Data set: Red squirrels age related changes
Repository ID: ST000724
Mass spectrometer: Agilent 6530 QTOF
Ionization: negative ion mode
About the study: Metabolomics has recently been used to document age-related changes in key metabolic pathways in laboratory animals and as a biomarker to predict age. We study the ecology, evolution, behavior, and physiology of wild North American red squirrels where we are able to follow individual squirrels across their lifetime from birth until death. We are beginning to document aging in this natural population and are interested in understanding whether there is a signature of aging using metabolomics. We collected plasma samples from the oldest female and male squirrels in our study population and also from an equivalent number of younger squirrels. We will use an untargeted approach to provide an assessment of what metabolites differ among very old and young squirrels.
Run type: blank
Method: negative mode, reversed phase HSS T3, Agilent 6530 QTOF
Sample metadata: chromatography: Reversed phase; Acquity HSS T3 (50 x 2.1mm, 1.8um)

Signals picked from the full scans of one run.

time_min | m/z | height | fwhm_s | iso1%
16.86 | 624.338 | 1.8e3 | 12 | 43
16.88 | 253.140 | 1.4e3 | 14 | -
16.90 | 297.124 | 1.8e3 | 6 | -
16.91 | 246.075 | 1.5e3 | 33 | -
16.94 | 464.302 | 4.4e3 | 5 | 30
16.94 | 495.225 | 2.0e3 | 7 | 37
16.94 | 238.078 | 1.9e3 | 67 | -
16.95 | 329.233 | 3.0e3 | 10 | 25
16.96 | 465.301 | 1.3e3 | 6 | -
16.97 | 265.852 | 1.7e3 | 62 | -
16.98 | 242.945 | 2.0e3 | 76 | -
16.99 | 295.131 | 1.8e3 | 16 | -
16.99 | 247.082 | 1.3e3 | 15 | -
17.00 | 511.255 | 1.7e3 | 5 | 42
17.05 | 279.867 | 1.4e3 | 55 | -
17.08 | 319.076 | 2.0e3 | 5 | -
17.08 | 146.937 | 1.3e3 | 5 | -
17.09 | 327.099 | 5.1e3 | 5 | -
17.09 | 368.162 | 1.4e3 | 22 | -
17.10 | 319.073 | 1.7e3 | 4 | 22
17.13 | 239.128 | 3.0e3 | 5 | -
17.13 | 248.961 | 1.4e3 | 24 | -
17.15 | 351.218 | 2.4e3 | 8 | 26
17.15 | 253.144 | 2.1e3 | 6 | -
17.16 | 367.159 | 5.7e3 | 16 | -
17.21 | 957.970 | 1.3e3 | 593 | 21
17.24 | 134.891 | 1.9e3 | 59 | -
17.24 | 241.144 | 3.4e3 | 5 | 19
17.26 | 163.076 | 1.4e3 | 4 | -
17.27 | 215.869 | 2.3e3 | 155 | -
17.28 | 207.836 | 5.0e3 | 153 | -
17.28 | 517.113 | 1.4e3 | 6 | -
17.29 | 469.226 | 3.0e3 | 10 | 29
17.29 | 438.165 | 2.7e3 | 15 | 36
17.29 | 505.150 | 2.0e3 | 17 | -
17.30 | 370.347 | 1.4e3 | 13 | -
17.30 | 207.931 | 1.3e3 | 21 | -
17.31 | 351.217 | 2.7e3 | 5 | -
17.31 | 640.333 | 1.5e3 | 6 | 41
17.32 | 269.839 | 1.9e3 | 96 | -
17.33 | 205.840 | 5.1e3 | 154 | -
17.33 | 427.134 | 4.1e3 | 13 | 24
17.33 | 209.834 | 1.7e3 | 93 | -
17.33 | 265.852 | 1.6e3 | 26 | -
17.34 | 498.289 | 2.1e3 | 9 | 28
17.34 | 271.835 | 1.7e3 | 103 | -
17.35 | 429.135 | 1.6e3 | 19 | -
17.35 | 347.186 | 1.5e3 | 6 | -
17.36 | 233.862 | 1.4e3 | 51 | -
17.38 | 353.233 | 1.6e3 | 6 | -
17.38 | 217.865 | 1.6e3 | 143 | -
17.38 | 583.256 | 1.4e3 | 6 | -
17.39 | 427.212 | 2.0e3 | 15 | 27
17.41 | 331.174 | 1.4e3 | 5 | -
17.44 | 622.323 | 2.4e3 | 6 | 37
17.45 | 465.194 | 3.6e3 | 13 | -
17.45 | 221.843 | 1.5e3 | 44 | -
17.47 | 455.165 | 1.8e3 | 13 | 27
17.48 | 247.083 | 1.5e3 | 33 | -
17.51 | 246.076 | 1.4e3 | 12 | -
17.51 | 245.085 | 1.3e3 | 2 | -
17.52 | 467.262 | 1.7e3 | 5 | 33
17.54 | 227.129 | 2.0e3 | 5 | -
17.58 | 361.164 | 2.4e3 | 5 | -
17.58 | 329.152 | 2.3e3 | 4 | -
17.58 | 351.136 | 1.3e3 | 5 | -
17.59 | 265.110 | 1.9e3 | 4 | -
17.59 | 613.358 | 1.8e3 | 5 | 50
17.59 | 471.243 | 1.8e3 | 16 | -
17.61 | 551.305 | 1.5e3 | 14 | 34
17.63 | 515.287 | 3.3e3 | 5 | 30
17.63 | 493.244 | 1.7e3 | 5 | 33
17.64 | 209.833 | 1.7e3 | 54 | -
17.65 | 221.946 | 2.6e3 | 472 | -
17.66 | 134.864 | 1.7e3 | 189 | -
17.66 | 134.891 | 1.7e3 | 26 | -
17.67 | 351.217 | 3.1e3 | 5 | 19
17.68 | 541.338 | 1.8e3 | 5 | 42
17.69 | 417.213 | 6.0e3 | 5 | 25
17.69 | 329.234 | 3.1e3 | 5 | 22
17.71 | 201.149 | 4.2e3 | 6 | 12
17.72 | 265.110 | 2.2e3 | 4 | -
17.72 | 467.264 | 1.8e3 | 5 | 29
17.74 | 227.129 | 4.7e3 | 5 | 18
17.74 | 679.261 | 2.4e3 | 6 | 38
17.74 | 301.106 | 5.6e3 | 5 | 21
17.75 | 469.226 | 2.7e3 | 16 | -
17.75 | 151.040 | 1.4e3 | 5 | -
17.76 | 456.203 | 2.6e3 | 5 | -
17.76 | 441.212 | 1.4e3 | 5 | -
17.77 | 309.171 | 4.3e3 | 5 | 17
17.77 | 134.892 | 2.2e3 | 13 | -
17.78 | 225.066 | 1.7e3 | 69 | -
17.79 | 462.977 | 1.5e3 | 5 | -
17.81 | 464.974 | 1.4e3 | 5 | 31
17.83 | 293.176 | 6.1e3 | 5 | 22
17.83 | 423.185 | 2.1e3 | 13 | 33
17.84 | 243.159 | 2.1e3 | 5 | -
17.84 | 265.144 | 4.1e3 | 5 | 18
17.84 | 242.947 | 1.6e3 | 5 | -
17.86 | 396.193 | 3.2e3 | 18 | -
17.86 | 329.233 | 3.0e3 | 5 | -
17.91 | 255.160 | 4.2e3 | 5 | 18
17.91 | 497.275 | 2.4e3 | 5 | 25
17.92 | 516.294 | 4.1e3 | 5 | 35
17.92 | 506.265 | 1.5e3 | 5 | -
17.94 | 321.151 | 1.3e3 | 5 | -
17.94 | 606.328 | 3.3e3 | 5 | 33
17.94 | 302.662 | 1.6e3 | 6 | 44
17.95 | 233.861 | 1.5e3 | 61 | -
17.97 | 464.302 | 3.7e3 | 5 | -
17.98 | 201.889 | 1.5e3 | 116 | -
17.99 | 371.190 | 8.1e3 | 16 | 24
17.99 | 219.848 | 1.9e3 | 23 | -
17.99 | 267.849 | 1.4e3 | 97 | -
18.00 | 146.938 | 1.4e3 | 44 | -
18.02 | 495.260 | 1.5e3 | 6 | -
18.04 | 531.309 | 3.8e3 | 4 | 34
18.05 | 253.145 | 3.7e3 | 5 | 21
18.05 | 265.852 | 1.6e3 | 6 | -
18.06 | 513.271 | 2.7e3 | 6 | 44
18.06 | 242.947 | 1.7e3 | 17 | -
18.07 | 221.843 | 1.3e3 | 42 | -
18.11 | 313.119 | 5.7e3 | 5 | 21
18.11 | 525.343 | 2.1e3 | 4 | 40
18.12 | 425.182 | 7.5e3 | 6 | 22
18.13 | 243.160 | 3.7e3 | 4 | 16
18.15 | 368.897 | 2.1e3 | 23 | 21
18.15 | 247.082 | 1.8e3 | 24 | -
18.15 | 629.352 | 1.3e3 | 6 | 35
18.16 | 496.273 | 1.5e3 | 8 | -
18.17 | 321.147 | 3.4e3 | 18 | -
18.17 | 626.353 | 1.3e3 | 4 | 36
18.18 | 145.929 | 1.3e3 | 47 | -
18.19 | 366.900 | 2.1e3 | 23 | 20
18.19 | 247.085 | 1.4e3 | 6 | -
18.20 | 360.086 | 4.5e3 | 5 | 20
18.20 | 309.174 | 1.5e3 | 7 | -
18.21 | 455.229 | 5.4e3 | 5 | 29
18.21 | 329.233 | 1.4e3 | 7 | -
18.21 | 265.852 | 1.4e3 | 52 | -
18.23 | 248.961 | 1.6e3 | 54 | -
18.24 | 533.238 | 1.7e3 | 5 | 34
18.25 | 285.126 | 1.2e3 | 20 | -
18.25 | 131.945 | 1.3e3 | 15 | -
18.26 | 385.237 | 4.9e3 | 5 | 30
18.26 | 134.892 | 1.9e3 | 23 | -
18.26 | 246.074 | 1.5e3 | 33 | -
18.26 | 431.243 | 1.4e3 | 4 | 31
18.28 | 399.202 | 1.4e3 | 9 | -
18.30 | 263.165 | 1.2e3 | 4 | -
18.30 | 213.149 | 8.1e3 | 5 | 18
18.30 | 255.160 | 6.2e3 | 5 | 18
18.31 | 219.846 | 1.5e3 | 5 | -
18.32 | 471.243 | 2.4e3 | 13 | -
18.32 | 368.975 | 2.0e3 | 12 | -
18.32 | 281.135 | 1.4e3 | 7 | -
18.35 | 354.132 | 2.4e3 | 5 | -
18.37 | 541.337 | 6.2e3 | 4 | 30
18.37 | 412.966 | 3.1e3 | 15 | -
18.37 | 242.946 | 2.0e3 | 32 | -
18.37 | 531.311 | 2.0e3 | 4 | 27
18.40 | 478.199 | 2.2e3 | 4 | 34
18.40 | 561.234 | 2.7e3 | 5 | 38
18.40 | 380.069 | 2.1e3 | 5 | -
18.41 | 583.311 | 2.1e3 | 5 | 36
18.44 | 599.251 | 2.6e3 | 5 | 41
18.45 | 509.243 | 2.4e3 | 3 | -
18.45 | 405.263 | 1.4e3 | 4 | -
18.45 | 397.205 | 1.3e3 | 21 | -
18.46 | 415.215 | 2.1e3 | 17 | -
18.46 | 265.109 | 1.9e3 | 4 | -
18.49 | 224.564 | 1.6e3 | 62 | -
18.50 | 653.223 | 2.6e3 | 5 | 36
18.50 | 493.245 | 2.0e3 | 5 | 21
18.52 | 213.150 | 3.1e3 | 5 | -
18.53 | 581.243 | 1.2e3 | 5 | -
18.55 | 301.119 | 3.1e3 | 5 | 22
18.55 | 254.623 | 2.5e3 | 13 | -
18.55 | 283.111 | 2.0e3 | 9 | -
18.55 | 237.150 | 2.1e3 | 4 | -
18.55 | 317.966 | 1.3e3 | 5 | -
18.57 | 300.200 | 2.7e3 | 5 | -
18.58 | 333.207 | 1.6e3 | 16 | -
18.59 | 447.135 | 2.1e3 | 10 | -
18.59 | 435.203 | 1.7e3 | 4 | -
18.60 | 567.317 | 2.4e3 | 6 | 40
18.60 | 283.113 | 1.9e3 | 18 | -
18.61 | 164.927 | 2.1e3 | 169 | -
18.62 | 663.232 | 1.5e3 | 19 | -
18.62 | 405.263 | 1.4e3 | 5 | 35
18.68 | 239.163 | 1.3e3 | 4 | -
18.69 | 385.046 | 6.1e3 | 5 | 17
18.69 | 215.165 | 2.1e3 | 5 | -
18.69 | 386.048 | 1.3e3 | 6 | -
18.69 | 453.033 | 1.3e3 | 5 | -
18.70 | 427.215 | 3.0e3 | 15 | 28
18.70 | 375.018 | 2.6e3 | 5 | -
18.70 | 269.839 | 1.7e3 | 32 | -
18.70 | 377.015 | 1.5e3 | 5 | -
